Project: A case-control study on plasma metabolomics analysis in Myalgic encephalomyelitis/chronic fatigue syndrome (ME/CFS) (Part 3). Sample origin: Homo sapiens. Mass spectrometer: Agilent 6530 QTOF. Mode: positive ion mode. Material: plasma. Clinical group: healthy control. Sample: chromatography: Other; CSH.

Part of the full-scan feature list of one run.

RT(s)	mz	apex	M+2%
188	146.153	3.2e3	-
188	136.071	2.4e3	-
188	393.293	1.1e4	-
188	371.314	1.0e4	-
188	350.256	9.6e3	-
188	430.368	5.2e3	-
188	384.318	3.5e3	-
188	803.612	2.9e3	-
188	363.250	2.5e3	-
189	964.713	9.1e3	-
189	491.374	8.1e3	-
189	1020.777	3.7e3	-
189	597.163	3.7e3	-
189	518.886	3.5e3	-
189	519.898	2.7e3	-
189	733.113	2.4e3	-
189	920.685	1.1e4	19
189	520.884	9.6e3	-
189	631.929	6.7e3	-
189	270.022	5.8e3	-
189	140.072	5.3e3	-
189	614.902	4.9e3	-
189	178.121	4.8e3	-
189	265.249	3.7e3	-
189	595.167	3.4e3	-
189	935.511	2.7e3	-
189	617.911	2.7e3	-
189	573.926	2.3e3	-
190	876.659	1.1e4	-
190	819.595	1.1e4	-
190	300.146	9.5e3	-
190	206.091	5.4e3	-
190	875.175	3.9e3	-
190	402.349	3.3e3	-
190	842.627	3.3e3	-
190	699.449	2.8e3	-
190	150.031	3.3e3	-
190	217.105	3.1e3	-
191	411.337	3.2e3	-
191	302.146	3.9e3	-
191	521.893	3.0e3	-
191	388.338	2.8e3	-
191	587.940	2.6e3	-
192	551.927	5.8e3	-
192	242.121	4.6e3	-
192	592.953	3.7e3	-
192	535.911	6.1e3	-
192	197.176	4.8e3	-
192	228.106	3.9e3	-
192	272.258	3.1e3	-
193	125.103	9.2e3	-
193	545.928	3.4e3	-
193	700.554	9.9e3	-
193	548.426	4.6e3	-
193	246.244	2.9e3	-
194	562.949	9.7e3	-
194	303.307	6.1e3	-
194	1078.820	4.1e3	-
194	397.411	2.7e3	-
194	494.412	2.7e3	-
194	300.287	1.1e4	-
194	656.530	9.1e3	-
194	548.926	8.3e3	-
194	480.396	6.8e3	-
194	436.330	6.0e3	-
194	200.072	3.9e3	-
194	162.118	2.9e3	-
195	195.122	7.7e3	-
195	612.504	1.0e4	-
195	489.312	7.7e3	-
195	590.435	6.6e3	-
195	533.906	5.0e3	-
195	153.136	3.1e3	-
195	348.307	2.3e3	-
196	359.314	1.1e4	-
196	214.093	2.4e3	-
196	205.188	3.9e3	-
196	242.224	3.1e3	-
197	659.477	3.5e3	-
197	524.881	3.2e3	-
197	560.954	3.1e3	-
197	750.558	2.5e3	-
197	502.828	2.4e3	-
198	376.340	7.5e3	-
198	338.093	3.7e3	-
198	568.375	3.4e3	-
198	628.195	6.9e3	26
198	577.447	5.9e3	-
199	546.400	6.5e3	-
199	336.325	4.5e3	-
199	615.453	4.3e3	-
199	440.216	3.9e3	-
199	214.090	3.1e3	-
199	460.433	2.8e3	-
199	196.865	2.6e3	-
199	1136.859	2.5e3	-
199	240.227	7.0e3	-
199	166.099	4.3e3	-
199	421.287	2.4e3	-
200	430.373	3.6e3	-
